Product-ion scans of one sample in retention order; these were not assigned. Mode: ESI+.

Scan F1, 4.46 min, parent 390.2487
n	Ion m/z	INTENSITY
1	390.247	100
2	118.051	42
3	371.199	23
4	233.081	18
5	373.227	18
6	163.077	17
7	100.044	17
8	165.044	15
9	388.239	15
10	95.084	14
11	112.034	14
12	271.195	13
13	254.127	12
14	374.142	12
15	179.037	12
16	289.189	12
17	187.161	11
18	347.197	11
19	129.065	11
20	388.281	11
21	179.072	11
22	203.053	11

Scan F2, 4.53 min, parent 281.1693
n	Ion m/z	INTENSITY
1	281.168	100
2	179.149	10
3	225.088	9
4	219.017	8
5	199.074	8
6	263.220	8
7	141.049	8
8	185.162	8
9	182.077	8
10	149.062	8
11	215.024	7
12	212.061	7
13	95.050	7
14	121.065	7
15	259.218	7
16	265.267	7
17	265.204	7
18	97.108	7
19	189.099	7
20	262.128	6
21	239.103	6
22	163.075	6

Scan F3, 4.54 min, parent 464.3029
n	Ion m/z	INTENSITY
1	170.079	100
2	169.074	42
3	168.067	37
4	464.301	28
5	277.212	20
6	462.322	15
7	278.215	13
8	432.266	13
9	263.148	10
10	446.281	9
11	449.302	9
12	222.115	9
13	107.085	7
14	281.174	7
15	171.085	7
16	447.287	7
17	223.134	7
18	432.212	7
19	171.064	7
20	431.249	7
21	309.171	7
22	144.069	6

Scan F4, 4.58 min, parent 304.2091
n	Ion m/z	INTENSITY
1	118.052	100
2	304.206	68
3	211.067	26
4	109.109	26
5	284.174	25
6	112.043	24
7	107.091	24
8	100.038	23
9	137.062	23
10	259.090	22
11	257.070	22
12	263.076	21
13	302.102	20
14	206.086	20
15	302.244	20
16	291.117	19
17	260.116	19
18	247.164	19
19	266.221	19
20	260.143	18
21	269.180	17
22	287.215	17

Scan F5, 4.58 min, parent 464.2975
n	Ion m/z	INTENSITY
1	170.082	100
2	432.273	62
3	464.296	60
4	149.024	33
5	149.060	29
6	237.074	27
7	174.093	24
8	168.063	24
9	341.092	20
10	429.248	19
11	169.061	18
12	193.080	17
13	276.196	15
14	238.084	15
15	260.165	14
16	319.147	14
17	245.169	14
18	189.114	12
19	173.124	12
20	162.091	11
21	447.183	11
22	191.067	11

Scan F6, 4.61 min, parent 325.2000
n	Ion m/z	INTENSITY
1	307.185	100
2	289.184	89
3	271.171	54
4	180.101	48
5	306.207	43
6	291.204	34
7	125.097	30
8	307.217	26
9	154.123	25
10	283.270	24
11	193.126	24
12	243.164	23
13	109.106	23
14	181.097	22
15	308.200	22
16	166.121	21
17	233.149	19
18	191.096	19
19	209.114	17
20	323.230	17
21	307.144	17
22	251.160	16

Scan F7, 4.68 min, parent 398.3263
n	Ion m/z	INTENSITY
1	214.216	100
2	398.326	69
3	284.227	15
4	209.119	13
5	170.187	10
6	212.202	10
7	396.245	9
8	210.116	9
9	211.118	8
10	379.246	8
11	214.160	7
12	215.207	7
13	295.206	6
14	351.182	6
15	196.211	5
16	228.097	5
17	379.211	5
18	107.051	5
19	293.231	5
20	215.228	5
21	188.138	5
22	222.243	4

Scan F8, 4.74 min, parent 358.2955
n	Ion m/z	INTENSITY
1	358.300	100
2	163.073	60
3	187.096	21
4	151.078	19
5	215.129	19
6	133.096	16
7	322.263	15
8	222.101	15
9	275.228	13
10	214.146	12
11	168.106	12
12	312.167	12
13	121.067	12
14	247.078	12
15	124.001	12
16	137.103	11
17	338.208	11
18	222.118	11
19	356.320	11
20	209.184	11
21	171.100	10
22	300.202	10

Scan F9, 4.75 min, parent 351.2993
n	Ion m/z	INTENSITY
1	351.298	100
2	349.193	12
3	349.215	10
4	263.200	10
5	282.201	7
6	191.102	6
7	264.207	6
8	349.263	6
9	333.292	6
10	177.103	5
11	247.059	5
12	171.082	5
13	223.071	5
14	334.144	5
15	291.192	5
16	183.107	5
17	223.130	5
18	237.227	4
19	161.081	4
20	251.230	4
21	332.158	4
22	211.110	4

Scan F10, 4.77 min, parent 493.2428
n	Ion m/z	INTENSITY
1	493.242	100
2	491.286	13
3	491.254	9
4	233.082	9
5	95.054	8
6	168.074	8
7	180.104	8
8	292.153	7
9	229.150	7
10	490.269	7
11	475.339	6
12	291.180	6
13	185.142	5
14	247.028	5
15	474.239	5
16	491.186	5
17	286.162	5
18	450.305	5
19	98.992	5
20	357.235	5
21	91.058	5
22	449.218	5

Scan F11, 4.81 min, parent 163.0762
n	Ion m/z	INTENSITY
1	163.078	100
2	105.032	34
3	91.043	14

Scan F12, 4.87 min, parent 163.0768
n	Ion m/z	INTENSITY
1	163.077	100
2	105.035	30
3	120.092	7
4	101.086	5

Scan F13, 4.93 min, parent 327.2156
n	Ion m/z	INTENSITY
1	125.096	100
2	293.207	91
3	325.168	91
4	173.123	81
5	168.143	78
6	212.116	73
7	193.113	71
8	309.210	66
9	282.205	60
10	211.138	59
11	265.221	56
12	291.204	54
13	195.137	53
14	189.122	51
15	273.098	50
16	184.111	50
17	249.152	49
18	201.012	46
19	292.148	46
20	100.078	45
21	123.120	45
22	137.096	45

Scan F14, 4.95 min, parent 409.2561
n	Ion m/z	INTENSITY
1	409.254	100
2	407.152	16
3	407.201	16
4	407.330	9
5	291.201	9
6	246.096	8
7	265.150	8
8	285.134	8
9	249.083	8
10	309.098	8
11	234.211	7
12	330.173	7
13	148.068	7
14	361.238	7
15	209.086	6
16	86.090	6
17	161.078	6
18	231.103	6
19	375.291	6
20	164.079	6
21	365.286	6
22	124.036	6

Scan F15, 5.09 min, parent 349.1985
n	Ion m/z	INTENSITY
1	275.123	100
2	247.127	18
3	276.127	14
4	331.176	12
5	189.094	11
6	331.204	10
7	95.082	9
8	262.166	9
9	245.077	8
10	315.191	8
11	261.131	8
12	193.082	7
13	303.152	7
14	161.130	7
15	105.036	7
16	217.141	7
17	316.223	7
18	161.088	7
19	329.206	6
20	137.098	6
21	307.334	6
22	292.162	6

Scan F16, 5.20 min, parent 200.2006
n	Ion m/z	INTENSITY
1	200.198	100
2	127.094	22
3	163.146	20
4	89.119	17
5	158.154	16
6	177.942	15
7	101.065	15
8	163.121	15
9	183.131	13
10	159.139	12

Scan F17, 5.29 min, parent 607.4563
n	Ion m/z	INTENSITY
1	277.218	100
2	295.229	91
3	277.183	59
4	605.320	58
5	296.222	56
6	279.236	44
7	262.104	35
8	293.178	34
9	195.133	34
10	189.111	30
11	335.218	30
12	278.217	30
13	99.078	30
14	367.205	29
15	291.189	28
16	297.219	27
17	336.221	26
18	297.248	26
19	590.391	25
20	261.114	23
21	427.356	23
22	227.128	22

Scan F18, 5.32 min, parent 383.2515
n	Ion m/z	INTENSITY
1	381.126	100
2	265.253	91
3	98.985	52
4	293.215	25
5	367.238	20
6	266.265	19
7	261.223	17
8	266.239	17
9	283.268	16
10	367.260	15
11	381.074	11
12	294.182	11
13	381.310	11
14	139.118	11
15	193.126	11
16	262.225	10
17	367.201	10
18	365.242	10
19	265.145	9
20	364.256	9
21	95.082	9
22	351.248	9

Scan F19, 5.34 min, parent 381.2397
n	Ion m/z	INTENSITY
1	265.252	100
2	379.244	93
3	192.141	74
4	265.224	56
5	379.204	44
6	379.329	43
7	291.206	37
8	98.983	32
9	133.088	31
10	201.191	31
11	364.193	31
12	269.144	30
13	123.124	28
14	296.149	28
15	273.176	27
16	322.294	27
17	95.049	27
18	364.239	26
19	266.248	25
20	234.974	25
21	135.114	24
22	169.052	24

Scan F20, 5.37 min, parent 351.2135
n	Ion m/z	INTENSITY
1	207.101	100
2	351.212	93
3	167.106	29
4	349.205	27
5	221.101	20
6	263.125	18
7	259.161	15
8	333.222	15
9	287.207	14
10	335.219	13
11	167.066	13
12	349.267	12
13	173.117	12
14	129.088	11
15	247.064	11
16	251.133	11
17	303.169	11
18	193.113	11
19	247.138	11
20	305.209	10
21	223.124	10
22	265.179	10

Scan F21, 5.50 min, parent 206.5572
n	Ion m/z	INTENSITY
1	105.033	100
2	135.073	22
3	179.007	21
4	167.055	15
5	106.039	12
6	197.022	4

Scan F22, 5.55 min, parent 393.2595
n	Ion m/z	INTENSITY
1	393.259	100
2	309.160	6
3	391.199	5
4	391.260	5
5	364.160	4
6	247.134	4
7	163.076	4
8	374.171	4
9	121.067	3
10	266.214	3
11	243.158	3
12	182.080	3
13	361.254	3
14	337.107	3
15	133.067	3
16	329.208	3
17	123.118	3
18	189.119	3
19	207.110	3
20	276.175	3
21	324.165	3
22	373.241	3

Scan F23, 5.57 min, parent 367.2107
n	Ion m/z	INTENSITY
1	365.136	100
2	367.206	22
3	207.101	20
4	195.101	10
5	365.224	10
6	221.119	9
7	349.239	6
8	109.102	5
9	161.134	5
10	255.121	4
11	183.099	4
12	175.111	4
13	195.140	4
14	251.114	4
15	263.243	4
16	181.082	4
17	249.149	4
18	263.168	4
19	301.076	4
20	351.255	4
21	95.007	3
22	248.169	3

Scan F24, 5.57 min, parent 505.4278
n	Ion m/z	INTENSITY
1	149.061	100
2	193.087	32
3	337.132	19
4	293.102	15
5	105.033	13
6	150.059	11
7	505.434	8
8	99.047	6
9	294.108	5
10	194.094	4
11	503.308	4
12	503.368	3
13	149.007	3
14	277.215	3
15	335.222	2
16	261.113	2
17	338.137	2
18	233.088	2
19	109.104	2
20	287.182	2
21	463.276	2
22	275.206	2

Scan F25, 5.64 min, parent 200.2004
n	Ion m/z	INTENSITY
1	200.198	100
2	157.122	16
3	182.124	11
4	99.036	10
5	181.131	10
6	181.154	9
7	102.097	8
8	102.082	8
9	85.106	7
10	141.093	6

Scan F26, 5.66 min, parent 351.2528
n	Ion m/z	INTENSITY
1	351.248	100
2	261.219	28
3	277.217	22
4	95.088	19
5	179.145	18
6	349.209	14
7	111.084	11
8	109.105	10
9	151.104	9
10	177.130	9
11	195.132	9
12	167.070	8
13	185.136	8
14	193.113	8
15	349.233	7
16	161.124	7
17	195.101	7
18	91.054	7
19	239.116	6
20	121.097	6
21	119.039	6
22	93.072	6

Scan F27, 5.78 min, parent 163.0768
n	Ion m/z	INTENSITY
1	163.078	100
2	105.036	44
3	106.034	11
4	104.994	8

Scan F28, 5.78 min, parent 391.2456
n	Ion m/z	INTENSITY
1	391.242	100
2	303.231	10
3	239.129	9
4	245.230	8
5	163.081	8
6	110.109	8
7	355.290	7
8	303.199	7
9	125.061	6
10	173.060	6
11	253.137	6
12	329.119	6
13	167.068	6
14	136.073	5
15	371.262	5
16	230.119	5
17	151.080	5
18	337.277	5
19	347.201	5
20	389.270	5
21	146.111	5
22	325.131	5

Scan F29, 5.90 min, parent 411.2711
n	Ion m/z	INTENSITY
1	411.271	100
2	295.153	52
3	296.158	12
4	393.254	12
5	224.202	10
6	309.168	9
7	225.108	7
8	172.129	7
9	130.123	6
10	221.193	6
11	99.076	6
12	279.236	5
13	249.168	5
14	97.065	5
15	112.102	5
16	194.083	5
17	130.104	5
18	113.015	4
19	238.212	4
20	262.219	4
21	239.127	4
22	272.128	4

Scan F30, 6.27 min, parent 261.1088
n	Ion m/z	INTENSITY
1	261.113	100
2	201.190	8
3	245.217	7
4	109.106	3
5	247.180	3
6	123.117	3
7	242.148	3
8	221.127	3
9	259.176	3
10	111.080	3
11	96.090	3
12	135.085	3
13	175.147	3
14	192.080	2
15	243.174	2
16	163.148	2
17	245.751	2
18	95.081	2
19	113.100	2
20	217.193	2
21	137.130	2
22	232.180	2

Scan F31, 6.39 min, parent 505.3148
n	Ion m/z	INTENSITY
1	505.317	100
2	211.098	18
3	317.212	9
4	503.297	8
5	318.211	6
6	247.128	6
7	461.326	5
8	461.265	4
9	195.107	3
10	177.109	3
11	263.124	3
12	277.217	3
13	209.113	3
14	319.212	3
15	109.110	3
16	306.207	3
17	257.139	3
18	403.248	3
19	275.126	3
20	299.185	2
21	193.119	2
22	327.193	2

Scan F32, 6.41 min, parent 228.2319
n	Ion m/z	INTENSITY
1	228.232	100
2	191.176	7
3	79.057	5
4	111.050	5
5	126.127	5
6	167.100	5
7	145.099	5
8	197.768	4
9	131.097	4
10	103.088	4
11	209.157	4
12	115.079	4
13	185.147	4
14	209.174	3

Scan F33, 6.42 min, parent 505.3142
n	Ion m/z	INTENSITY
1	505.315	100
2	211.095	30
3	317.211	21
4	503.313	10
5	177.118	10
6	319.228	10
7	295.215	9
8	149.063	9
9	224.131	8
10	277.213	7
11	233.118	7
12	486.352	6
13	175.077	6
14	85.105	6
15	247.136	6
16	225.187	6
17	321.200	5
18	341.123	5
19	503.266	5
20	279.214	5
21	461.328	5
22	243.121	5

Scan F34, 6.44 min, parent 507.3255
n	Ion m/z	INTENSITY
1	507.326	100
2	505.316	16
3	461.317	5
4	317.209	4
5	211.095	4
6	175.109	4
7	319.230	2
8	95.081	2
9	421.217	2
10	149.064	2
11	165.116	2
12	199.089	2
13	251.133	2
14	305.153	2
15	318.216	2
16	287.151	2
17	279.234	1
18	195.119	1
19	504.391	1
20	347.272	1
21	337.270	1
22	407.184	1

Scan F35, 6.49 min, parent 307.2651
n	Ion m/z	INTENSITY
1	307.267	100
2	123.116	30
3	95.092	23
4	151.102	21
5	205.163	21
6	137.135	19
7	249.181	18
8	224.173	17
9	137.101	16
10	285.111	15
11	255.170	15
12	121.097	15
13	278.167	15
14	291.202	15
15	95.056	14
16	202.108	14
17	111.108	13
18	131.079	13
19	176.070	13
20	223.166	13
21	229.155	13
22	245.184	13

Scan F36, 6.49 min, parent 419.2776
n	Ion m/z	INTENSITY
1	419.277	100
2	163.071	33
3	105.034	6
4	164.074	5
5	130.047	3
6	239.125	3
7	402.292	3
8	239.151	3
9	133.089	3
10	371.316	3
11	269.188	3
12	293.128	3
13	151.143	3
14	181.027	3
15	401.186	3
16	215.018	2
17	263.190	2
18	290.017	2
19	169.006	2
20	207.137	2
21	325.211	2
22	118.094	2

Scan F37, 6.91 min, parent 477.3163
n	Ion m/z	INTENSITY
1	335.218	100
2	477.320	87
3	247.132	70
4	317.210	19
5	475.348	14
6	336.219	10
7	183.099	9
8	207.058	7
9	177.108	7
10	248.133	7
11	475.268	7
12	335.158	6
13	261.135	6
14	343.181	6
15	293.172	6
16	261.213	6
17	165.054	6
18	193.124	6
19	249.123	5
20	219.003	5
21	283.171	5
22	163.072	5

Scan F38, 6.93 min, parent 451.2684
n	Ion m/z	INTENSITY
1	451.268	100
2	277.219	13
3	279.231	13
4	449.341	10
5	261.225	10
6	449.302	7
7	295.233	7
8	431.304	6
9	449.260	6
10	262.219	6
11	230.159	5
12	395.191	5
13	95.089	4
14	293.200	4
15	415.292	4
16	97.106	4
17	203.116	4
18	229.144	4
19	240.192	4
20	98.070	4
21	191.136	4
22	193.170	4

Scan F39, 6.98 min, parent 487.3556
n	Ion m/z	INTENSITY
1	487.359	100
2	211.095	17
3	485.348	3
4	211.060	2
5	469.318	2
6	469.326	2
7	212.096	2
8	485.298	2
9	319.217	2
10	301.208	2
11	485.254	1
12	209.076	1
13	471.331	1
14	95.086	1
15	123.123	1
16	375.173	1
17	105.039	1
18	156.120	1
19	301.157	1
20	171.110	1
21	470.333	1
22	195.144	1

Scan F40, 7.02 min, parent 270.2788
n	Ion m/z	INTENSITY
1	270.279	100
2	229.213	17
3	200.201	14
4	211.210	9
5	230.222	4
6	201.209	3
7	247.229	3
8	248.233	2
9	238.207	2
10	100.097	2
11	101.053	2
12	121.099	2
13	125.124	2
14	131.082	2
15	177.146	2
16	158.122	2
17	111.078	2
18	95.086	1
19	158.162	1
20	97.104	1
21	109.090	1
22	229.140	1

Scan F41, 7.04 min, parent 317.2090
n	Ion m/z	INTENSITY
1	317.206	100
2	149.060	61
3	150.062	29
4	105.032	27
5	160.100	11
6	105.072	8
7	161.100	8
8	151.067	7
9	277.208	7
10	248.719	6
11	273.201	6
12	315.313	6
13	192.106	6
14	193.033	5
15	256.816	3
16	82.998	3
17	313.135	2
18	149.960	2

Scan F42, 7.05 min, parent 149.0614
n	Ion m/z	INTENSITY
1	149.062	100
2	105.034	12

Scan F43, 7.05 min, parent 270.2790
n	Ion m/z	INTENSITY
1	270.280	100
2	229.216	39
3	211.204	17
4	211.193	17
5	230.217	16
6	200.198	16
7	247.227	16
8	223.200	14
9	97.106	12
10	233.229	11
11	165.064	10
12	131.079	10
13	149.193	9
14	253.248	9
15	95.073	8
16	253.171	8
17	193.192	6
18	254.198	6
19	127.108	5
20	182.101	4
21	267.935	4

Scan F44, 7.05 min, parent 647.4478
n	Ion m/z	INTENSITY
1	247.129	100
2	647.445	56
3	251.125	46
4	547.364	43
5	337.107	42
6	319.231	22
7	248.137	21
8	318.214	20
9	351.216	19
10	335.224	17
11	195.100	16
12	461.326	13
13	548.342	12
14	491.334	12
15	209.115	11
16	353.227	11
17	419.312	11
18	350.195	11
19	645.418	10
20	175.106	10
21	352.216	10
22	317.204	10

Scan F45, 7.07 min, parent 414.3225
n	Ion m/z	INTENSITY
1	414.328	100
2	130.049	42
3	148.060	33
4	412.323	17
5	412.290	16
6	102.059	16
7	130.022	13
8	189.121	12
9	245.236	12
10	394.278	11
11	412.258	8
12	296.243	8
13	396.314	8
14	194.137	8
15	182.116	7
16	381.312	7
17	263.244	7
18	276.164	7
19	301.141	7
20	89.983	7
21	193.162	7
22	399.235	7

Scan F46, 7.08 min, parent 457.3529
n	Ion m/z	INTENSITY
1	457.351	100
2	313.178	10
3	202.159	8
4	155.105	7
5	271.069	6
6	139.118	6
7	231.119	6
8	282.708	6
9	93.070	6
10	98.061	6
11	439.277	6
12	95.088	6
13	142.105	5
14	196.132	5
15	369.203	5
16	142.128	5
17	233.052	5
18	455.228	5
19	455.301	5
20	111.118	5
21	277.209	5
22	309.234	5

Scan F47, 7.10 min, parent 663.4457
n	Ion m/z	INTENSITY
1	247.129	100
2	267.120	30
3	195.100	29
4	451.266	27
5	491.333	27
6	251.127	22
7	661.411	18
8	367.208	16
9	337.107	16
10	318.217	15
11	350.201	13
12	335.223	12
13	365.139	12
14	333.207	12
15	491.294	10
16	403.242	10
17	248.133	9
18	351.212	9
19	317.212	9
20	452.268	9
21	319.234	9
22	419.314	8

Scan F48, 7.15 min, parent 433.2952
n	Ion m/z	INTENSITY
1	433.291	100
2	431.260	18
3	431.313	13
4	317.221	9
5	417.328	9
6	239.158	8
7	81.074	8
8	247.137	7
9	129.096	7
10	277.213	7
11	317.192	6
12	179.080	6
13	388.341	5
14	413.337	5
15	399.334	5
16	139.105	5
17	261.230	5
18	153.049	4
19	431.356	4
20	333.197	4
21	265.226	4
22	191.094	4

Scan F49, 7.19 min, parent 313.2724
n	Ion m/z	INTENSITY
1	149.062	100
2	109.101	24
3	311.261	20
4	295.230	17
5	95.086	15
6	276.201	14
7	107.089	12
8	143.103	12
9	311.232	11
10	293.203	11
11	293.116	9
12	138.096	8
13	213.153	8
14	258.264	8
15	293.158	8
16	188.128	8
17	125.084	7
18	157.091	7
19	233.202	7
20	279.214	6
21	163.112	6
22	149.014	6

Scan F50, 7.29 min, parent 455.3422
n	Ion m/z	INTENSITY
1	455.339	100
2	439.353	22
3	421.332	11
4	453.324	10
5	413.377	9
6	227.132	8
7	233.153	7
8	396.324	7
9	189.107	7
10	125.094	6
11	171.087	6
12	295.225	5
13	93.067	5
14	401.335	5
15	271.169	5
16	171.107	5
17	109.099	5
18	171.130	5
19	223.126	5
20	335.253	5
21	279.236	4
22	123.122	4

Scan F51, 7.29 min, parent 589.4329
n	Ion m/z	INTENSITY
1	589.427	100
2	587.296	11
3	277.220	10
4	277.188	7
5	587.252	7
6	411.365	6
7	295.229	6
8	587.406	5
9	293.212	5
10	249.219	5
11	279.205	5
12	304.266	5
13	587.454	5
14	395.198	5
15	276.197	4
16	335.216	4
17	175.093	4
18	196.132	4
19	280.219	4
20	107.086	4
21	125.080	4
22	233.073	4

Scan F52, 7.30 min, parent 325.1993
n	Ion m/z	INTENSITY
1	325.199	100
2	277.215	15
3	278.225	4
4	213.057	2
5	307.302	2
6	197.129	2
7	307.266	2
8	308.294	2
9	308.240	2
10	166.108	2
11	213.018	2
12	197.073	2
13	107.089	2
14	179.102	2
15	309.262	2
16	155.103	2
17	247.237	2
18	279.106	2
19	119.090	2
20	219.141	2
21	250.186	2
22	111.045	2

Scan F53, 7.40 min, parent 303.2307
n	Ion m/z	INTENSITY
1	145.088	100
2	107.056	52
3	84.028	42
4	162.078	36
5	199.128	32
6	201.149	27
7	207.159	25
8	108.077	23
9	149.123	20
10	263.188	14
11	247.158	10

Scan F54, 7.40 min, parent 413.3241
n	Ion m/z	INTENSITY
1	411.314	100
2	394.329	94
3	111.117	89
4	273.230	62
5	242.199	60
6	130.053	58
7	410.404	53
8	265.245	52
9	123.085	51
10	152.113	48
11	158.108	44
12	201.168	44
13	224.201	44
14	293.279	40
15	190.083	38
16	299.254	37
17	132.105	37
18	83.079	35
19	301.208	34
20	393.285	34
21	410.089	34
22	243.212	33

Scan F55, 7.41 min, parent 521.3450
n	Ion m/z	INTENSITY
1	521.343	100
2	519.345	13
3	295.232	9
4	277.213	9
5	518.420	9
6	519.424	8
7	173.132	8
8	182.147	8
9	197.116	8
10	351.254	8
11	504.378	8
12	209.142	7
13	238.147	7
14	109.103	7
15	228.153	7
16	163.154	7
17	264.134	7
18	431.269	7
19	337.287	7
20	238.939	7
21	503.284	7
22	518.347	7

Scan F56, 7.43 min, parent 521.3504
n	Ion m/z	INTENSITY
1	377.253	100
2	227.150	98
3	295.216	77
4	519.367	76
5	519.327	75
6	249.163	71
7	163.146	68
8	296.227	68
9	127.112	66
10	518.431	64
11	206.157	61
12	172.111	59
13	487.352	57
14	339.218	54
15	229.142	53
16	169.045	53
17	279.129	53
18	317.155	53
19	311.203	52
20	177.181	50
21	267.134	50
22	210.149	49

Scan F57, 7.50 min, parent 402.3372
n	Ion m/z	INTENSITY
1	121.068	100
2	272.239	65
3	207.145	64
4	121.036	60
5	328.199	52
6	138.048	51
7	244.198	50
8	103.058	47
9	236.217	43
10	263.069	40
11	241.221	40
12	173.121	39
13	400.294	39
14	134.096	38
15	399.306	36
16	383.295	36
17	163.079	35
18	242.223	35
19	229.149	34
20	191.100	33
21	196.135	33
22	400.323	32

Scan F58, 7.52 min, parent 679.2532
n	Ion m/z	INTENSITY
1	365.137	100
2	337.105	79
3	366.134	29
4	676.469	25
5	677.407	24
6	677.467	22
7	383.249	13
8	676.427	12
9	365.203	11
10	191.103	11
11	227.121	11
12	677.573	10
13	275.157	10
14	367.141	9
15	350.180	9
16	646.465	9
17	311.227	9
18	677.347	8
19	237.110	8
20	337.265	8
21	301.175	8
22	575.354	7

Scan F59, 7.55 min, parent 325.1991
n	Ion m/z	INTENSITY
1	325.200	100
2	279.223	10
3	291.264	5
4	97.052	4
5	183.138	4
6	293.242	4
7	323.123	4
8	261.219	4
9	153.088	4
10	147.123	3
11	141.126	3
12	223.211	3
13	323.188	3
14	153.127	3
15	184.148	3
16	308.210	3
17	135.091	3
18	179.145	3
19	307.231	3
20	109.104	3
21	234.230	3
22	288.236	3

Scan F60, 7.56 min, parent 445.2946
n	Ion m/z	INTENSITY
1	301.213	100
2	302.217	26
3	445.291	11
4	443.326	9
5	427.347	7
6	429.368	4
7	303.220	4
8	191.105	3
9	389.173	3
10	111.115	3
11	425.320	3
12	301.145	2
13	315.107	2
14	425.360	2
15	317.214	2
16	149.136	2
17	179.074	2
18	167.073	2
19	259.032	2
20	167.041	2
21	283.253	2
22	429.327	2

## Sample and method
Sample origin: Homo sapiens
Instrument: maXis
Run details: clinical group: deceased; method: reverse phase C18, positive ESI, maXis II; material: skin swab; extract: 80% methanol; treatment: decomposition of donor body outdoors
Dataset: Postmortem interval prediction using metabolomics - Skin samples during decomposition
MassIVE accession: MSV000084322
